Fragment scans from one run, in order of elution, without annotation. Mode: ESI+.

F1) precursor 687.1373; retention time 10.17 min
strong (>30%): 687.1370
medium (5-30%): 685.4362 685.1470 685.4849
weak (<5%): 117.0911 305.8732 87.0447 679.4670 99.0803 505.3358

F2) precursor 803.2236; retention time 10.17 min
strong (>30%): 803.2183 801.5711
medium (5-30%): 800.8820 801.2311 87.0442 800.5573 117.0909 783.5549 679.4623 495.3179

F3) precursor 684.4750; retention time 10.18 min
strong (>30%): 679.4687 447.2966 389.2506 505.3346 81.0316 409.2685 305.8691 87.0438 117.0904 99.0814

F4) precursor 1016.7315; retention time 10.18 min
strong (>30%): 1016.7319 1015.2087 87.0434 737.4986 795.5443 679.4653 175.1340 447.2918
medium (5-30%): 911.6327 995.1776

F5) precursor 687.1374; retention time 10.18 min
strong (>30%): 687.1378
medium (5-30%): 685.4816 685.1475 685.4408
weak (<5%): 679.4702 117.0920 447.2951 186.1245 267.1795 409.2687

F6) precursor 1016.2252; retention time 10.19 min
strong (>30%): 1016.2285 175.1349 621.4147 795.5479
medium (5-30%): 994.6903 87.0432 505.3372 679.4549 737.5107 969.6743

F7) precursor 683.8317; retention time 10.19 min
strong (>30%): 679.4664 438.2871 621.4155 366.1415 447.2961 563.3771 117.0911 505.3347 99.0793 175.1332

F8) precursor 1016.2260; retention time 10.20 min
strong (>30%): 1016.2271 87.0436 795.5400
medium (5-30%): 505.3307 737.5001 969.6617 621.4272 995.1784 994.6827 563.3918

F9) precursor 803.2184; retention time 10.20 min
strong (>30%): 803.2214
medium (5-30%): 801.2279 801.5726 800.5562 800.8959 87.0451 467.3018 157.1236 796.2328
weak (<5%): 554.8764

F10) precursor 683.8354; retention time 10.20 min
strong (>30%): 117.0904 679.4631 447.2916 99.0802 267.1779 621.4155 505.3329 409.2711 563.3755 366.1395

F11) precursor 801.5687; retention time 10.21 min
strong (>30%): 801.5637 87.0440 117.0917 799.2390 99.0817
medium (5-30%): 737.5007 157.1238 175.1333 305.8765 337.1017

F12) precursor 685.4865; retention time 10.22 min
strong (>30%): 685.4850 679.4630 117.0909 447.2951 99.0802 505.3365 621.4155 438.2916 247.8295 87.0447

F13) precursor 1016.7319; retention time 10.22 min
strong (>30%): 1016.7284 1015.2076
medium (5-30%): 679.4635 994.6803 99.0818 795.5328 911.6293 87.0444 447.2966 854.5851

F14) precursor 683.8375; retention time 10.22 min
strong (>30%): 679.4651 505.3354 447.2964 117.0897 409.2700 305.8726 389.2560 621.4180 563.3774 87.0437

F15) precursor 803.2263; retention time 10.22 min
strong (>30%): 803.2232
medium (5-30%): 801.5644 801.2256 800.9005 87.0442 800.5555 795.5562
weak (<5%): 200.1225 175.1352 117.0898

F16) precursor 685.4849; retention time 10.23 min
strong (>30%): 267.1772 679.4590 447.2942 438.2907 247.8311 273.1877 621.4199 117.0915 81.0309 380.2458

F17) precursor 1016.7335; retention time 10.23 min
strong (>30%): 1016.7318 1015.2082 795.5427 87.0435
medium (5-30%): 447.2947 117.0901 853.5834 737.5029 621.4264 994.6823

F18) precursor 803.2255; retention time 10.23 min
strong (>30%): 803.2213
medium (5-30%): 801.5742 801.2328 800.5545 800.8908 795.5425 467.3064 87.0441
weak (<5%): 337.1127 679.4646

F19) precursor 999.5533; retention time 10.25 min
strong (>30%): 337.1053
medium (5-30%): 338.1084 685.4338 686.4380
weak (<5%): 687.4460 339.1110

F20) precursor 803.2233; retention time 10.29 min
strong (>30%): 803.2228
medium (5-30%): 801.5711 801.2314 800.5561 525.3592 87.0436 467.3050
weak (<5%): 244.1662 447.2975 81.0310

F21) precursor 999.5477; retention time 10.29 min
strong (>30%): 337.1042
medium (5-30%): 685.4342 338.1095 686.4376
weak (<5%): 337.0356

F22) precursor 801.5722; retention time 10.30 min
strong (>30%): 801.5664 117.0912 233.1738 496.3290 99.0820
medium (5-30%): 438.2910 505.3335 799.5752 389.2546 554.3759

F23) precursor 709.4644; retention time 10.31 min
strong (>30%): 687.1390 365.1364 686.8046 687.4752 706.1450 705.8125
medium (5-30%): 706.4888 687.8136 706.8180 366.1388

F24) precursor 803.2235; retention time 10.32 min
strong (>30%): 803.2238
medium (5-30%): 801.5669 801.2413
weak (<5%): 175.1344 795.9009 800.8872 800.5454 795.5481 117.0899 87.0445

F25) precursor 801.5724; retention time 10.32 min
strong (>30%): 801.5726 467.3062 795.5568 525.3546 438.2824 117.0895 687.1282
medium (5-30%): 505.3369 686.7986 737.5191

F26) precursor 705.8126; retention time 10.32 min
strong (>30%): 365.1374 687.1360 705.8094 686.8046 687.4683 687.8192
medium (5-30%): 366.1441 331.2155 701.6010 688.1316

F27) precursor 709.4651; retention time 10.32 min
strong (>30%): 365.1357 686.8035 687.1371 706.1509 687.4771 705.8140 706.4846 706.8188
medium (5-30%): 687.8043 705.4832

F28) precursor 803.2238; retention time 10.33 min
strong (>30%): 803.2251
medium (5-30%): 801.5729 801.2426
weak (<5%): 800.9009 795.5554 99.0804 175.1352 447.2929 800.5586 117.0909

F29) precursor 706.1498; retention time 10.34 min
strong (>30%): 365.1374 706.1486 687.1448 686.8022
medium (5-30%): 687.4698 687.8054 704.4758 366.1414 337.1158 505.3346

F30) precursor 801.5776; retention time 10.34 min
strong (>30%): 801.5676 505.3352
medium (5-30%): 87.0455 467.3171 795.5527 563.3784 467.8095 612.9246 496.3284 81.0316

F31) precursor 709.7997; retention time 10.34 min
strong (>30%): 687.1411 365.1375 706.1539 686.8049 706.4799 687.4731 706.8184 687.8049
medium (5-30%): 366.1433 707.1500

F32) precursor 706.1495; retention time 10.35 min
strong (>30%): 706.1503 365.1367 686.8057 687.1383
medium (5-30%): 704.4852 366.1382 704.1476 687.4742 687.8102 703.8220

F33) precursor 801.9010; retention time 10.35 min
strong (>30%): 801.9047 409.2730 87.0454 795.5474 117.0912 496.3276 679.4608 438.2874
medium (5-30%): 371.2415 175.1329

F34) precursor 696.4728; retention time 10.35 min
strong (>30%): 696.4699
medium (5-30%): 87.0433 316.2071 692.8016 693.1362 694.8316 408.7568 505.3288 447.3036 693.4553

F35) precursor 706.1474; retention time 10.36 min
strong (>30%): 706.1480 365.1365
medium (5-30%): 687.1349 686.8014 366.1396 704.1621 687.4708 704.4860 687.8005 337.1093

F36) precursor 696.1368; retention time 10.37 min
strong (>30%): 696.1345
medium (5-30%): 87.0451 117.0890 692.4620 408.2502 694.4869 693.4762 108.0862 496.8309 467.3034

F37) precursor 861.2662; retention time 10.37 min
strong (>30%): 861.2625
medium (5-30%): 803.5543 859.6085 803.2209 859.2712 802.8904 803.8881 857.9270 858.5817 857.5823

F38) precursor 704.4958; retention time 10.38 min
strong (>30%): 365.1369 687.1400 686.8074 704.5018
medium (5-30%): 87.0418 366.1417 117.0925 701.4783 687.4806 81.0308

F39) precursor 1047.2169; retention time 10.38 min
strong (>30%): 1047.2114
medium (5-30%): 1044.7487 1018.7072 1044.2343 87.0442 1045.2238 1019.7236 1045.2679 1024.1923 200.1189

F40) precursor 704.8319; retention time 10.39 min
strong (>30%): 365.1384
medium (5-30%): 686.8060 117.0904 233.1729 186.1240 702.4966 687.1412 687.4691 366.1378 702.1426

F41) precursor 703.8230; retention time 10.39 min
strong (>30%): 365.1362 87.0435 703.8227
medium (5-30%): 99.0793 81.0303 244.1603 467.3012 686.8076 380.2471 409.2649

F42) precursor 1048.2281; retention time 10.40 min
strong (>30%): 1046.7129 1048.2323
medium (5-30%): 1045.2565 1044.7415 1044.2322 1045.7360 1046.2433 1018.6983 1019.2042 87.0442

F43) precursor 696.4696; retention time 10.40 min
strong (>30%): 696.4678
medium (5-30%): 117.0893 233.1767 87.0432 316.2098 115.0762 694.8096 247.8355 267.1755 692.4794

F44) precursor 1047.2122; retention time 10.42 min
strong (>30%): 1047.2109
medium (5-30%): 1044.7244 1045.2437 1044.2325 87.0447 1019.2076
weak (<5%): 1018.7148 1024.7009 969.6728 679.4681

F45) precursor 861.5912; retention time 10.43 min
strong (>30%): 861.6014
medium (5-30%): 859.2780 803.2261 858.5939 859.9537 859.6143 803.5608 803.8958 802.8877 857.6080

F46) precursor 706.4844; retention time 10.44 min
strong (>30%): 706.4862
medium (5-30%): 365.1356 704.4988 704.8276 87.0441 704.1528 703.8175
weak (<5%): 447.2917 366.1403 117.0922

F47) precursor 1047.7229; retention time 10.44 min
strong (>30%): 1047.7234
medium (5-30%): 1045.2462 1045.7593 1044.7368 1044.2275 87.0442
weak (<5%): 505.3332 1024.1639 737.4844 447.3034

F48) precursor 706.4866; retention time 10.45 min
strong (>30%): 706.4858
medium (5-30%): 365.1382 704.4939 704.8362 87.0451
weak (<5%): 703.8207 117.0930 366.1412 704.1514 699.1584

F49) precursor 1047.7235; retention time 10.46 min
strong (>30%): 1047.7219
medium (5-30%): 1044.7340 1045.2448 1045.7395 1044.2249
weak (<5%): 87.0442 1023.7133 1024.1995 1025.2191 186.1234

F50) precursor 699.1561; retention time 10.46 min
strong (>30%): 696.4729 117.0911 696.1400 696.8013 559.5162 697.1273 175.1323 447.2977 496.3306 466.3010

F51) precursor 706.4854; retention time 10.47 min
strong (>30%): 706.4859
medium (5-30%): 365.1361 704.8356 704.4927
weak (<5%): 117.0909 704.1494 703.8188 87.0437 679.4626 496.3317

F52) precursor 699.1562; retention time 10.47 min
strong (>30%): 696.4657 87.0459 117.0907 696.1362 389.2450 247.8281 560.5264 447.2931 496.3267 467.3121

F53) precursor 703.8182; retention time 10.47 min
strong (>30%): 365.1332 117.0910 447.2970 679.4593 703.8252 99.0809 325.2241 87.0436 305.8709 247.8302

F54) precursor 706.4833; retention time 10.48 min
strong (>30%): 706.4836
medium (5-30%): 365.1357 704.4891 704.8344
weak (<5%): 704.1553 679.4546 117.0902 87.0432 247.8296 505.3394

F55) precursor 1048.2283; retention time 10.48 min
strong (>30%): 1048.2295 1046.7006
medium (5-30%): 1045.2509 1045.7429 1044.7285 1044.2305 1046.2609
weak (<5%): 87.0425 621.4151 795.5363

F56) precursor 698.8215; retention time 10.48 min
strong (>30%): 696.4719 117.0909 696.1364 447.2939 505.3378 559.5116 267.1740 695.4847 679.4520 438.2871

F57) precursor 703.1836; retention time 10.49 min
strong (>30%): 117.0907 365.1344 87.0435 679.4578 81.0312 389.2505 447.2897 99.0792 621.4167 267.1769

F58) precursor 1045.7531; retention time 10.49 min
strong (>30%): 1045.7488 1044.2173 911.6205 87.0439
medium (5-30%): 203.1270 1023.6912 99.0794 1042.7847 679.4585 853.5880

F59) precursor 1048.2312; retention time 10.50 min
strong (>30%): 1048.2284 1046.7039
medium (5-30%): 1045.2426 1045.7510 1046.2507 1044.7236 1044.2268
weak (<5%): 87.0452 1023.7008 795.5561

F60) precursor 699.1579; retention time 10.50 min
strong (>30%): 117.0900 389.2513 696.4727 696.8024 467.3084 505.3334 247.8294 679.4574 267.1747 81.0310

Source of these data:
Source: Homo sapiens
Instrument: maXis
Study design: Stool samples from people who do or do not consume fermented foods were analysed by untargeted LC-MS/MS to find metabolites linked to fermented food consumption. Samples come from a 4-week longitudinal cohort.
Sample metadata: material: feces
Study: Danone fermentation study
Accession: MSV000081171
